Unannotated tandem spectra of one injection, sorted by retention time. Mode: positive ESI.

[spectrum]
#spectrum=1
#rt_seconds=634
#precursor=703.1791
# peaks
87.0419(7100)
117.0905(5024)
175.1325(5420)
186.1255(6440)
247.8267(5122)
365.1339(10000)
389.2509(6064)
438.2907(6392)
447.2938(7051)
505.3366(5864)
525.3513(4761)
563.3809(6162)
621.4107(4910)
679.4649(6343)

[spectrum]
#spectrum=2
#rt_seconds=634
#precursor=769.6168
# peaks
101.0711(676)
102.0727(934)
115.0749(497)
273.1788(467)
284.2552(656)
284.2874(487)
505.3316(497)
701.5183(547)
765.5861(537)
766.6721(537)
767.5374(696)
767.5931(855)
768.0204(567)
769.6152(10000)

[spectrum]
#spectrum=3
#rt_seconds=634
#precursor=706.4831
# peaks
99.0790(204)
117.0897(267)
186.1247(206)
247.8277(284)
267.1777(194)
365.1346(622)
389.2486(224)
438.2863(230)
447.2879(194)
563.3692(230)
679.4585(258)
704.4928(610)
704.8295(828)
706.4833(10000)

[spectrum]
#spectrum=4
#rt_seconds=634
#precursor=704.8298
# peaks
101.0927(2629)
117.0893(3247)
175.1323(2844)
305.8705(3301)
365.1338(10000)
389.2528(3198)
438.2855(3088)
447.2905(3918)
496.3302(3950)
505.3338(3516)
563.3702(3198)
621.4219(3862)
679.4540(3848)
704.8322(6982)

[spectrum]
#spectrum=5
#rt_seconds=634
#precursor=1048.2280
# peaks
447.2924(206)
563.3782(231)
679.4582(241)
737.4998(228)
795.5419(333)
853.5822(206)
911.6196(166)
969.6674(160)
1044.7292(347)
1045.2463(937)
1045.7509(1010)
1046.2507(907)
1046.7019(1547)
1048.2279(10000)

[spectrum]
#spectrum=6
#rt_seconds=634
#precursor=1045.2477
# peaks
87.0432(1697)
117.0887(1068)
389.2468(1708)
505.3337(1213)
563.3757(1236)
621.4113(2236)
679.4546(2708)
680.4642(1180)
737.5066(2988)
795.5464(3259)
853.5828(2338)
911.6261(1641)
912.6328(1090)
1045.2521(10000)

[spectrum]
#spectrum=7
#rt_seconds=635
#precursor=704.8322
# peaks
87.0422(2322)
99.0781(3059)
117.0894(2908)
215.1446(2512)
247.8284(2186)
365.1344(5688)
389.2503(2537)
409.2661(2798)
447.2927(2664)
467.3123(2783)
563.3752(2930)
621.4154(2317)
679.4622(3140)
704.8357(10000)

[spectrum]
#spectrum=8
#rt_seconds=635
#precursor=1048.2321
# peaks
99.0772(192)
447.2907(164)
621.4229(262)
679.4624(209)
737.5079(239)
795.5456(226)
911.6314(161)
1024.2094(145)
1044.7107(198)
1045.2482(942)
1045.7574(905)
1046.2540(814)
1046.7051(1026)
1048.2323(10000)

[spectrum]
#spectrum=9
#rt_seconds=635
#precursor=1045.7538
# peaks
87.0425(1571)
99.0780(3059)
117.0896(2644)
175.1317(1501)
505.3362(1675)
563.3718(2067)
621.4155(2275)
622.4163(1686)
679.4614(2656)
737.5075(2979)
795.5441(2898)
911.6201(2217)
1044.2227(2749)
1045.7562(10000)

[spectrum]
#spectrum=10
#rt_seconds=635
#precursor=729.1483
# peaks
685.4333(10000)
686.4372(7720)
687.4437(1315)
706.1492(7109)
706.4878(7373)
706.8149(4768)
707.1406(2891)
725.4861(1984)
725.5906(5137)
725.8307(1709)
726.1611(2031)
726.5933(4062)
727.4709(4624)
727.5738(1398)

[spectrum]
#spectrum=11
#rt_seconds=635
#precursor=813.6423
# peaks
175.1337(333)
200.1164(378)
283.2611(403)
706.4816(359)
706.8315(468)
745.5808(525)
792.0281(385)
809.5747(359)
809.6882(365)
810.6069(346)
811.6125(416)
812.0084(346)
812.0630(557)
813.6415(10000)

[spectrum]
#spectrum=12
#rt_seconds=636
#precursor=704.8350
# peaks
99.0796(2871)
117.0897(3931)
175.1316(2314)
247.8296(2986)
267.1785(2642)
273.1885(2373)
305.8703(3030)
325.2179(2861)
365.1358(6660)
389.2523(2566)
447.2933(2820)
505.3371(2410)
679.4575(3030)
704.8352(10000)

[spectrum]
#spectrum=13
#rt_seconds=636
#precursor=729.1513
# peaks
685.4368(10000)
686.4407(6484)
687.4467(1393)
706.1501(7085)
706.4910(7354)
706.8198(5337)
707.1491(1798)
707.4867(1967)
725.5030(2805)
725.5926(6006)
725.8212(3003)
726.5956(3813)
727.4744(3547)
727.5846(1986)

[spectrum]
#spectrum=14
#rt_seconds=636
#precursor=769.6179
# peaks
101.0688(603)
117.0906(338)
250.2027(265)
273.1675(331)
283.2603(497)
284.2751(364)
456.9845(285)
635.4734(291)
765.5980(497)
766.5670(324)
766.6989(470)
767.6067(404)
767.8831(358)
769.6189(10000)

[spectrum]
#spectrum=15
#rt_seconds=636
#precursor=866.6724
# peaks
499.3888(444)
706.1489(477)
706.4933(1099)
707.1751(378)
795.5414(422)
853.5894(422)
862.2606(1820)
862.5967(1809)
863.5782(1321)
863.6525(566)
863.6802(721)
864.5553(1410)
864.6127(1066)
866.6736(10000)

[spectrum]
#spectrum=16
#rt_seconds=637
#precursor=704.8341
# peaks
99.0786(2925)
117.0898(4043)
175.1328(2793)
247.8291(3916)
273.1867(2815)
305.8716(3645)
325.2202(3796)
365.1349(5630)
438.2893(3018)
447.2968(2930)
467.3077(3977)
621.4181(3398)
679.4625(4800)
704.8353(10000)

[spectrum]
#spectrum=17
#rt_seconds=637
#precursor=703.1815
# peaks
81.0297(6562)
101.0957(6372)
117.0909(7036)
175.1326(6807)
325.2159(6021)
365.1375(7349)
389.2541(7080)
409.2684(8018)
409.7709(5869)
438.2878(7729)
447.2920(9199)
621.4232(6289)
679.4590(10000)
680.4603(5464)

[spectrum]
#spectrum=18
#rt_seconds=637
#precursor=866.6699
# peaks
117.0898(703)
193.1180(443)
387.2828(359)
500.3232(382)
802.8912(352)
862.2690(619)
862.6036(329)
862.9487(604)
863.5628(986)
863.6669(551)
864.5097(375)
864.5756(1071)
864.6703(367)
866.6715(10000)

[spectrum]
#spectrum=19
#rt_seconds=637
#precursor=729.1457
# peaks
685.4351(10000)
686.4397(3982)
687.4394(1260)
706.1459(6357)
706.4832(8472)
706.8204(8730)
707.1507(3904)
725.4882(3892)
725.5367(1339)
725.5977(5229)
725.8306(3914)
726.5931(4578)
727.4810(3689)
727.5569(1383)

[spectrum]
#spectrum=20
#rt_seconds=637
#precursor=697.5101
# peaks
117.0900(10000)
175.1342(6499)
215.1466(5278)
233.1748(5444)
247.8293(5361)
267.1780(7139)
380.2430(7778)
389.2484(5332)
409.2675(5942)
438.2923(9863)
447.2961(7554)
467.8136(5137)
563.3718(5112)
621.4158(5054)

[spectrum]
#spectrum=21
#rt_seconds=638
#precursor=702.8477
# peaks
117.0898(8564)
267.1784(5737)
365.1352(5640)
389.2534(9219)
409.2668(5913)
447.2929(10000)
467.3069(7085)
467.8118(5825)
496.3336(8188)
525.3493(5654)
563.3807(6060)
621.4204(7393)
679.4594(10000)
699.4898(5244)

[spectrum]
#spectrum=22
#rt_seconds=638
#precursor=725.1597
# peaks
87.0428(555)
215.1409(536)
685.4380(10000)
686.4359(3195)
706.1454(3732)
706.4874(5703)
706.8195(3656)
707.1558(1378)
707.4888(1024)
721.4949(862)
722.5114(1607)
723.4738(737)
723.5199(584)
725.1576(4575)

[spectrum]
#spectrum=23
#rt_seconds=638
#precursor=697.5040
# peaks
117.0905(9082)
157.1227(4814)
175.1339(4670)
267.1774(7910)
305.8698(7681)
380.2481(9829)
387.2450(6016)
389.2493(5474)
409.2686(8823)
438.2868(10000)
467.3120(5762)
505.3300(8594)
525.3522(4729)
563.3856(6104)

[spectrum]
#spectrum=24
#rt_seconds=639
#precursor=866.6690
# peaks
87.0429(475)
551.4821(218)
706.4896(282)
787.5740(302)
849.5794(317)
862.2654(327)
862.5932(525)
862.6481(242)
862.9404(495)
863.5663(846)
863.6975(213)
864.5396(331)
864.5873(317)
866.6741(10000)

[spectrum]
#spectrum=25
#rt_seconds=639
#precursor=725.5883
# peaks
337.1031(717)
685.4361(6011)
686.4290(2233)
706.1490(5996)
706.4854(5181)
706.8242(3848)
707.1494(1260)
722.5319(700)
723.1750(651)
723.4382(742)
723.4993(667)
723.5661(1046)
723.9926(659)
725.5894(10000)

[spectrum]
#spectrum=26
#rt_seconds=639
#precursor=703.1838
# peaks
117.0903(8188)
186.1252(8286)
215.1435(5269)
247.8284(5674)
305.8715(5718)
365.1367(6689)
389.2499(8218)
438.2896(5444)
447.2907(6689)
496.3279(5635)
505.3333(6421)
525.3530(6475)
621.4259(5283)
679.4597(10000)

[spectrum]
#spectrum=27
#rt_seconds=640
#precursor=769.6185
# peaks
101.0675(225)
284.2681(337)
365.1328(225)
489.2848(211)
642.5250(166)
703.5286(238)
706.1331(171)
706.4915(324)
706.8127(180)
765.6267(229)
766.6610(211)
767.5108(400)
767.5517(265)
769.6151(10000)

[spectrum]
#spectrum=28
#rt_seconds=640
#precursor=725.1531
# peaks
87.0431(1807)
685.4360(10000)
686.4380(3309)
706.1526(4350)
706.4890(8214)
706.8220(4189)
707.1624(1617)
721.5013(1365)
722.5110(893)
722.5823(1617)
723.1741(1880)
723.5141(2205)
723.6282(819)
725.1567(8531)

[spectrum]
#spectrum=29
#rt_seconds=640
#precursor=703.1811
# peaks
81.0304(5552)
117.0890(7881)
267.1764(5698)
305.8705(6533)
365.1385(7915)
389.2540(8208)
438.2867(6416)
447.2934(10000)
467.3085(7231)
496.3285(5962)
505.3329(5684)
563.3768(8877)
621.4170(9009)
679.4642(9331)

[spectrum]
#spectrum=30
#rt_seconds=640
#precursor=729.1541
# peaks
685.4354(9751)
686.4389(6553)
706.1516(9590)
706.4845(10000)
706.8208(3826)
707.1516(4084)
707.4904(2211)
725.1539(3857)
725.4913(6694)
725.5892(8623)
725.8231(6240)
726.1663(3770)
726.5931(7388)
727.4648(4453)

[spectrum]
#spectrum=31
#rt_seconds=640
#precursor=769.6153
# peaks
101.0711(383)
157.1231(221)
249.1591(171)
706.1454(213)
706.8312(225)
733.4713(312)
750.1776(171)
765.4803(204)
765.5347(254)
765.6697(425)
767.1733(175)
767.5178(425)
767.6111(408)
769.6169(10000)

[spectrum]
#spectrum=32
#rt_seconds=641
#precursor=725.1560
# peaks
87.0422(1686)
200.1217(839)
588.5392(730)
685.4390(8451)
686.4343(2679)
706.1514(3868)
706.4836(3897)
706.8154(2759)
707.1595(1127)
722.5178(793)
723.1656(1803)
723.5080(2796)
723.5833(1073)
725.1555(10000)

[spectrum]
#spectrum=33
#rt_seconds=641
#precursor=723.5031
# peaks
81.0310(1576)
87.0411(3025)
157.1194(1638)
283.2646(4243)
284.2662(2710)
379.2395(1533)
685.4365(10000)
686.4356(6470)
706.1334(2059)
706.4841(2961)
719.9966(1471)
721.5079(3381)
721.6259(2688)
723.5133(3381)

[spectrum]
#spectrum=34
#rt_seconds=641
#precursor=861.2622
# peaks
175.1320(479)
267.1749(496)
467.3247(471)
554.3827(768)
802.8862(851)
803.2256(1562)
803.5590(851)
803.8926(628)
857.6650(1620)
858.6673(496)
858.9171(504)
859.2679(1322)
859.6168(1984)
861.2623(10000)

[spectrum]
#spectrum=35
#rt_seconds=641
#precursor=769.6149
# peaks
99.0785(215)
101.0696(582)
283.2628(307)
706.1594(409)
706.4833(352)
745.5042(236)
765.6625(243)
766.1840(215)
766.6630(293)
767.4303(197)
767.5266(194)
767.5945(511)
767.7842(328)
769.6146(10000)

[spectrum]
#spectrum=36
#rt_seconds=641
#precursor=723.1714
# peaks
81.0283(1122)
87.0432(2886)
200.1190(1259)
283.2605(2517)
685.4359(10000)
686.4457(2859)
706.1517(2695)
706.4876(1560)
719.5151(1340)
720.4713(1013)
720.5581(1368)
720.6290(1313)
720.9936(1053)
721.5036(2600)

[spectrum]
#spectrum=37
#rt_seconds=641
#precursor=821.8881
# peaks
87.0414(2056)
257.1701(958)
316.2037(943)
337.1040(1221)
344.8996(1036)
685.4434(881)
802.8820(2798)
803.2166(2690)
803.5585(1808)
818.2491(881)
818.5908(1129)
819.8998(2705)
820.2387(3184)
821.8897(10000)

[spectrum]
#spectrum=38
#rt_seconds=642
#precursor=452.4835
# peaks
158.9688(493)
200.1976(550)
229.2364(626)
243.0901(455)
256.2584(626)
285.2889(436)
319.0711(399)
334.9766(721)
365.1401(380)
384.9965(399)
387.1883(417)
450.2063(380)
450.7473(417)
452.4841(10000)

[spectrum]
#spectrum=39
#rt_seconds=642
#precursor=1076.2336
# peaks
81.0296(1191)
561.3533(387)
591.3811(448)
706.1396(499)
774.1640(397)
795.5392(499)
1047.7209(1008)
1048.2523(967)
1048.7393(1069)
1052.7142(448)
1073.2461(1344)
1073.7417(1813)
1074.4169(479)
1076.2299(10000)

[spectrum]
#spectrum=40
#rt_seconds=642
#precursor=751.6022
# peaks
87.0420(583)
293.1941(620)
465.3243(602)
706.1475(713)
706.4717(852)
725.8186(852)
726.1713(639)
747.4764(500)
748.6501(685)
749.4984(2278)
749.6112(611)
749.6476(518)
749.8348(1945)
751.6032(10000)

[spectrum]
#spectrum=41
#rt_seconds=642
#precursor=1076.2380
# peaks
87.0418(923)
177.1239(332)
341.1962(348)
1047.7241(1133)
1048.2269(1814)
1048.6613(381)
1048.7448(405)
1053.1910(486)
1053.2291(413)
1053.7085(413)
1073.2721(1028)
1073.7516(2017)
1074.2527(704)
1076.2280(10000)

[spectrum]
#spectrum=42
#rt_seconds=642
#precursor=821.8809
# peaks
87.0416(1313)
175.1289(759)
802.8964(2759)
803.2175(2803)
803.5442(1577)
803.8978(774)
806.5428(759)
818.2305(920)
818.5758(774)
819.5795(1284)
819.6365(1343)
819.9005(2964)
820.2349(3606)
821.8824(10000)

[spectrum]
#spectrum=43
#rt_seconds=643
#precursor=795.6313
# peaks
175.1319(712)
186.1241(665)
371.2399(681)
380.2462(745)
438.2889(704)
496.3288(840)
505.3275(712)
563.3885(673)
612.4210(825)
747.4913(673)
791.5225(688)
792.0339(673)
793.4894(4138)
795.6313(10000)

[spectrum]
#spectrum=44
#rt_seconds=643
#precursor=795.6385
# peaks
117.0903(754)
286.8568(576)
363.9129(475)
380.2452(507)
438.2914(848)
447.2904(583)
467.8144(557)
504.3220(488)
505.3333(494)
563.3856(576)
791.5421(677)
792.0326(690)
793.4921(4116)
795.6326(10000)

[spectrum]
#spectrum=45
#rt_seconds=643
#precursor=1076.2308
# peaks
87.0417(454)
737.5037(489)
990.1894(445)
1030.2300(340)
1047.7418(611)
1048.2316(1335)
1048.7374(942)
1052.7195(367)
1053.2340(873)
1073.2518(2260)
1073.6844(541)
1073.7582(1108)
1074.2489(1754)
1076.2264(10000)

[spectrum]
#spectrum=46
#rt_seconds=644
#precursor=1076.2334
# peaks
87.0417(797)
203.1283(440)
313.2052(577)
1047.6729(562)
1047.7419(1002)
1048.2249(987)
1048.7532(554)
1052.7314(554)
1053.2477(425)
1053.7214(1078)
1073.2625(1738)
1073.7418(1549)
1074.2590(1344)
1076.2318(10000)

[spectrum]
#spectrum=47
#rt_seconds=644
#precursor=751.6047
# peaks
337.1138(424)
388.2454(468)
706.1473(504)
706.8170(1023)
725.5018(1066)
725.8307(614)
747.5027(402)
748.5106(1300)
748.8402(657)
749.0107(701)
749.5109(906)
749.5958(424)
749.8445(1439)
751.6059(10000)

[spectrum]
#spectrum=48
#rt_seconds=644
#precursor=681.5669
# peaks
337.1046(5830)
338.1096(662)
365.1364(10000)
366.1366(2424)
367.1447(430)
383.1410(439)
439.2089(435)
495.2849(378)
551.3296(496)
663.4552(619)
678.4122(576)
679.4203(430)
679.4549(373)
681.5603(5776)

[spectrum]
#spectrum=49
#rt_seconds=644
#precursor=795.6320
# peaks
99.0792(836)
117.0902(1937)
380.2444(993)
389.2540(836)
409.2710(1052)
447.2978(914)
467.3057(1259)
505.3403(1042)
563.3660(944)
612.9100(1259)
679.4572(845)
747.4780(1160)
793.4944(4976)
795.6331(10000)

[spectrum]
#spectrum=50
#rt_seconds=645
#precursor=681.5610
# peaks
337.1028(5186)
338.1091(1262)
365.1346(10000)
366.1381(2610)
439.1950(418)
525.3574(286)
551.3242(258)
607.3865(403)
663.4636(615)
664.4485(300)
677.9556(267)
678.4035(812)
679.4504(591)
681.5626(6553)

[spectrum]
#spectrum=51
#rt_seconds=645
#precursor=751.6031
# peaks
101.0700(672)
256.1605(332)
496.8390(371)
561.3512(427)
706.1480(601)
706.8088(387)
725.4985(1335)
725.8363(585)
726.1705(348)
747.4812(466)
748.5049(1060)
749.4973(1423)
749.8420(1194)
751.6038(10000)

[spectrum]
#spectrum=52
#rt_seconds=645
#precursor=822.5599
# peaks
87.0420(4094)
467.8166(2507)
802.8829(4208)
803.2209(5601)
803.5818(2090)
803.8782(3454)
819.5947(3120)
819.9005(3316)
820.2326(5291)
820.4890(1923)
820.5645(7939)
820.9143(6407)
821.0507(2786)
822.5501(10000)

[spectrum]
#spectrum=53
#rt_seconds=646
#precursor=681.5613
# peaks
87.0407(377)
337.1050(4834)
338.1071(657)
339.1043(251)
365.1341(10000)
366.1382(2537)
367.1453(442)
439.2075(201)
495.2631(287)
663.4424(538)
678.4071(696)
679.4391(427)
679.5680(222)
681.5638(6040)

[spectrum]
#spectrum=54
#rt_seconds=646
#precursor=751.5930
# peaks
309.2740(4518)
701.4766(3198)
706.1590(3554)
706.4886(4518)
725.4919(8633)
725.8270(5231)
726.1693(4061)
726.5043(4164)
748.1778(5432)
748.5043(10000)
748.8590(3808)
749.5004(8888)
749.5626(4419)
749.8417(6347)

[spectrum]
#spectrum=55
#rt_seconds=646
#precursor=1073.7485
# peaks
87.0428(7651)
88.0454(2443)
157.1184(1936)
203.1340(2350)
299.1498(2120)
505.3341(2166)
534.3685(2120)
591.3762(1936)
621.4246(2350)
712.4668(1981)
984.3168(2212)
1047.7289(1981)
1053.7438(2534)
1073.7417(10000)

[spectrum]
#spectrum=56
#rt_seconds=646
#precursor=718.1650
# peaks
81.0695(1146)
87.0421(1571)
117.0891(2229)
175.1363(2039)
233.1769(1125)
267.1779(1338)
283.2617(4331)
337.1053(1422)
475.2796(1338)
715.4784(6729)
715.6660(1189)
715.8113(10000)
716.1591(4883)
716.4871(4373)

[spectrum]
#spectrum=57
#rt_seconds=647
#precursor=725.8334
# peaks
87.0431(499)
99.0789(361)
117.0914(333)
267.1761(449)
563.3691(346)
685.4363(1784)
686.4360(1083)
706.1541(545)
706.8201(510)
723.1693(1010)
723.5018(1384)
723.8452(1526)
724.1837(1394)
725.8344(10000)

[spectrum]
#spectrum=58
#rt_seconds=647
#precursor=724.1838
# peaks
87.0422(3579)
117.0915(1747)
175.1329(2054)
283.2610(1747)
621.4233(2500)
622.4210(1849)
685.4394(10000)
686.4395(3203)
706.4859(1593)
706.8223(2261)
721.5152(2140)
721.5876(1472)
722.5263(1541)
724.1810(2773)

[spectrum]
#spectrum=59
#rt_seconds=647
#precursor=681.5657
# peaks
248.1680(212)
285.2667(229)
306.8574(212)
337.1044(3889)
338.1082(1069)
339.1064(345)
365.0841(245)
365.1362(10000)
366.1416(1693)
632.3794(245)
663.4530(291)
678.4106(587)
679.4689(574)
681.5637(5879)

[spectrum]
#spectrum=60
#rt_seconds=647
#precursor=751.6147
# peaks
706.1428(427)
706.4759(413)
725.1284(352)
725.1719(359)
725.4969(1132)
725.8262(1552)
726.1393(447)
748.1744(339)
748.5111(745)
749.4442(657)
749.5074(1254)
749.8380(887)
750.0201(373)
751.6093(10000)

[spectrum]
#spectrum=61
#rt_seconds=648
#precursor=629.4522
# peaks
81.0372(583)
206.1488(696)
215.1509(583)
233.0764(5435)
234.0803(1570)
261.1592(534)
283.2640(679)
365.1335(777)
477.3385(566)
589.3428(502)
622.0954(745)
626.5737(502)
626.9466(696)
629.4551(10000)

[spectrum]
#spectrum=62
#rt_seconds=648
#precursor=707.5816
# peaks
117.0915(2042)
186.1260(1550)
244.1686(1170)
325.2220(1262)
365.1357(10000)
366.1423(2474)
389.2520(1633)
496.8316(1191)
704.4708(2361)
704.5065(1344)
705.1796(1673)
705.4717(2042)
705.7997(3439)
707.5836(6988)

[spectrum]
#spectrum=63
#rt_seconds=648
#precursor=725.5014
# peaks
81.0313(480)
87.0441(366)
117.0883(372)
157.1201(292)
233.1771(298)
409.2683(286)
685.4373(1436)
686.4424(591)
706.1547(299)
706.4911(312)
723.1707(815)
723.5037(676)
723.8420(762)
725.4987(10000)

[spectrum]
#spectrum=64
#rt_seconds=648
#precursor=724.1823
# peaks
87.0433(3486)
117.0899(4954)
157.1191(1798)
175.1332(2367)
215.1435(3503)
283.2653(3267)
305.8701(3467)
409.2753(2184)
505.3388(2734)
621.4242(3047)
685.4406(10000)
721.5035(2788)
722.5147(2625)
724.1879(6934)

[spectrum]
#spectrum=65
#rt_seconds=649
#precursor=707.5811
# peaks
99.0798(769)
186.1281(850)
247.8294(740)
305.8732(879)
365.1360(10000)
366.1432(1304)
438.2893(1070)
438.8024(718)
467.3117(784)
704.4803(1216)
704.8226(916)
705.4612(1282)
705.8121(1304)
707.5822(5582)

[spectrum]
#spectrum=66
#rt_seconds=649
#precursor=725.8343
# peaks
87.0424(311)
99.0796(422)
117.0898(245)
206.1444(231)
267.1778(311)
305.8740(258)
525.3522(228)
685.4423(912)
686.4395(321)
723.1739(489)
723.5054(647)
723.8431(850)
724.1818(1188)
725.8351(10000)

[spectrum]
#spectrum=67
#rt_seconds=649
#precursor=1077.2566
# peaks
99.0833(222)
795.5404(300)
853.5858(211)
911.6385(207)
1047.7134(197)
1052.7200(329)
1053.2363(300)
1073.2402(300)
1073.7614(547)
1074.2904(798)
1074.7622(726)
1075.2637(773)
1075.7263(3413)
1077.2533(10000)

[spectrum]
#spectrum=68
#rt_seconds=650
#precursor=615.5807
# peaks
90.9800(289)
153.0838(326)
203.1022(373)
223.1390(280)
515.3102(317)
611.8990(718)
612.3703(615)
612.4176(1240)
612.5474(308)
612.9086(429)
613.3362(1025)
613.4507(503)
613.5895(317)
615.5830(10000)

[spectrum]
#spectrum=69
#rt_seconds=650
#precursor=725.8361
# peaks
87.0429(243)
117.0898(226)
186.1227(274)
305.8759(282)
325.2194(295)
447.2910(239)
505.3294(244)
685.4379(723)
686.4495(265)
723.1648(364)
723.5020(320)
723.8546(746)
724.1856(911)
725.8347(10000)

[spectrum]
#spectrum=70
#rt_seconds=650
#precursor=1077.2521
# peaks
87.0435(590)
447.2963(239)
505.3427(197)
737.5046(200)
796.5533(361)
853.5952(258)
1073.2556(387)
1073.7631(493)
1074.2615(861)
1074.7700(1339)
1075.2994(626)
1075.6154(210)
1075.7236(2370)
1077.2533(10000)

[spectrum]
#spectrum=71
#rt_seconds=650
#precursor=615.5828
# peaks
366.1437(175)
481.2590(154)
513.1734(148)
573.3672(201)
582.3639(143)
584.3691(175)
589.8873(143)
611.8946(541)
612.4089(716)
612.8905(233)
613.3532(207)
613.3834(170)
613.4289(461)
615.5818(10000)

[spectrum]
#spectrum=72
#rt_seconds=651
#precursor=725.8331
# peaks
117.0898(213)
175.1326(235)
267.1766(265)
389.2483(217)
409.2671(277)
438.2867(235)
621.4232(260)
679.4590(349)
685.4396(612)
686.4366(273)
723.5012(260)
723.8449(692)
724.1856(1327)
725.8323(10000)

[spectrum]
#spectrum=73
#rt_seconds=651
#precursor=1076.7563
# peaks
87.0452(259)
117.0891(328)
389.2530(205)
505.3316(230)
621.4300(167)
795.5422(322)
853.5795(252)
969.6673(262)
1052.7021(205)
1073.2446(325)
1073.7523(341)
1074.2677(726)
1074.7795(1574)
1076.7504(10000)

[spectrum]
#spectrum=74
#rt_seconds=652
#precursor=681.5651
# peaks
337.1037(3103)
338.1048(532)
339.1082(206)
365.1346(10000)
366.1368(2607)
367.1386(395)
439.2069(229)
551.3323(257)
663.4609(427)
664.4536(257)
675.0016(243)
678.4136(1051)
679.4514(528)
681.5640(7515)

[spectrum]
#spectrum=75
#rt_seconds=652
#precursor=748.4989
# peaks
309.2798(1459)
676.5786(983)
677.5776(2949)
701.4824(952)
724.7957(1091)
725.1641(1936)
725.4973(10000)
725.8325(7817)
726.1625(5547)
726.5018(2795)
744.8448(2366)
745.1682(2505)
745.5110(1689)
746.5699(1029)

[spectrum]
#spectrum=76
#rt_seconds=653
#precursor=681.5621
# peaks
278.6904(237)
337.1040(5020)
338.1037(757)
365.1366(10000)
366.1397(2156)
367.1347(372)
495.2628(363)
552.3331(296)
608.3864(245)
663.4542(494)
678.4180(587)
679.4006(410)
679.4526(296)
681.5656(6904)

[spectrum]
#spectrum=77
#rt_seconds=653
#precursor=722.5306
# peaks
99.0785(8145)
117.0894(10000)
283.2621(6606)
305.8744(8354)
371.2446(6108)
389.2516(8066)
409.2681(7178)
438.2930(9790)
447.2944(8486)
467.3102(8540)
496.3330(6318)
505.3369(9141)
679.4642(7676)
685.4372(8774)

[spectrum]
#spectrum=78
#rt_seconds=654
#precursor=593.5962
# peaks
257.7469(511)
282.2725(549)
309.3279(2209)
310.3107(10000)
311.3126(3115)
312.3130(498)
327.3365(2502)
328.3437(549)
337.1057(1290)
590.3672(766)
590.4036(562)
590.7392(1302)
591.3690(575)
593.6003(6562)

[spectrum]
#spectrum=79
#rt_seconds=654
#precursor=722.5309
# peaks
99.0789(5938)
117.0901(6382)
175.1332(6958)
186.1225(6147)
325.2192(7573)
409.2686(5747)
438.2882(9385)
447.2914(8511)
496.3306(8359)
525.3522(6001)
563.3824(7832)
621.4202(5830)
679.4621(10000)
685.4393(8530)

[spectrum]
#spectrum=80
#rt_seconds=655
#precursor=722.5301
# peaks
87.0415(6074)
117.0900(7373)
186.1239(6094)
305.8727(7593)
389.2532(7075)
409.2682(8135)
438.2878(10000)
447.2904(9761)
496.3346(7393)
505.3379(8838)
563.3755(7817)
621.4159(7617)
679.4595(9922)
685.4346(5952)

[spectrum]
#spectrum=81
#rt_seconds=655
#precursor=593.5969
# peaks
199.0793(266)
282.2758(798)
285.8010(357)
304.1882(349)
309.3267(2245)
310.3110(10000)
311.3160(2494)
312.3141(698)
327.3379(2294)
328.3434(1081)
590.3932(349)
590.7357(424)
591.3511(573)
593.6014(6309)

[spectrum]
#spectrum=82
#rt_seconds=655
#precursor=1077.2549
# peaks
448.2921(92)
563.3809(193)
621.4180(201)
679.4602(126)
737.4983(155)
795.5438(158)
796.5580(104)
853.5692(105)
911.6257(218)
1073.7893(127)
1074.2755(860)
1074.7727(1652)
1075.2765(786)
1077.2555(10000)

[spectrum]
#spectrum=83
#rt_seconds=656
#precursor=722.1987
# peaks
117.0902(7041)
247.8286(6528)
267.1786(5908)
286.8572(6387)
305.8721(7334)
389.2538(10000)
409.2630(7490)
438.2911(9087)
447.2901(8975)
467.3058(8433)
496.3323(7021)
525.8523(6421)
563.3763(8374)
679.4595(7505)

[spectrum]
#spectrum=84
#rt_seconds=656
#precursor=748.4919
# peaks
309.2586(1022)
309.2845(1065)
327.2238(978)
725.5029(9644)
725.8360(10000)
726.1672(7500)
726.5007(3674)
727.5712(945)
744.5063(3860)
744.8410(4924)
745.1677(3706)
745.5093(2336)
745.8447(1130)
746.6439(1022)

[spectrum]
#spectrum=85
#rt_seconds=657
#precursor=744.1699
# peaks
87.0439(2074)
99.0778(920)
115.0716(975)
309.2777(2348)
337.0986(1099)
609.4915(1003)
725.4960(6402)
725.8282(9794)
726.1686(4476)
741.1763(920)
741.4693(1071)
741.5187(1470)
742.5070(2897)
744.1641(10000)

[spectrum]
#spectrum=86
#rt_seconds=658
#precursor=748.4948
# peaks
309.2821(1313)
725.4960(7104)
725.8340(10000)
726.1612(5586)
726.5018(2377)
726.8359(1242)
744.4980(3342)
744.5563(608)
744.8310(3413)
745.1617(2798)
745.5189(1510)
745.8425(1028)
746.6500(661)
748.5049(965)

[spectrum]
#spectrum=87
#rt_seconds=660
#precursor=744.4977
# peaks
87.0424(1594)
272.1818(655)
703.5378(792)
725.4946(3792)
725.8356(4827)
726.1685(3433)
726.4492(919)
726.4952(1880)
741.4630(549)
741.5179(1014)
742.4277(549)
742.5122(2566)
742.8474(1204)
744.5020(10000)

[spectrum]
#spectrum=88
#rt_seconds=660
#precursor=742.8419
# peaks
87.0417(7451)
90.9781(2170)
164.9189(2217)
226.9675(2170)
313.2438(2264)
430.9236(2311)
503.3286(3442)
558.0294(2311)
725.5065(6650)
725.8318(9810)
726.1686(3821)
739.5108(3066)
740.8534(2311)
742.8430(10000)

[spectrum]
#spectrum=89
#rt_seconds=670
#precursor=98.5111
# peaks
77.9969(923)
78.0869(253)
81.9581(447)
87.0033(10000)
88.0037(1609)
90.9441(835)
96.0084(8257)
97.0096(939)

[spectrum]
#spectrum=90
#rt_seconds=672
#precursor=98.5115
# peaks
80.9727(311)
83.9973(639)
85.9984(557)
87.0032(10000)
88.0027(868)
88.9507(442)
89.0016(508)
90.9479(851)
94.9998(557)
95.0118(459)
95.9836(459)
96.0074(8107)
97.0091(1130)

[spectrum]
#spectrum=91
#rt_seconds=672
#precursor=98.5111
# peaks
77.9346(642)
77.9995(469)
80.9723(272)
86.0032(333)
86.9631(395)
87.0032(10000)
90.9448(494)
92.0014(309)
95.0106(259)
96.0089(7281)
96.1049(210)
97.0082(1654)

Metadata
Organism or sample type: Homo sapiens
Mass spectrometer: maXis
Material: feces
Project: Danone fermentation study
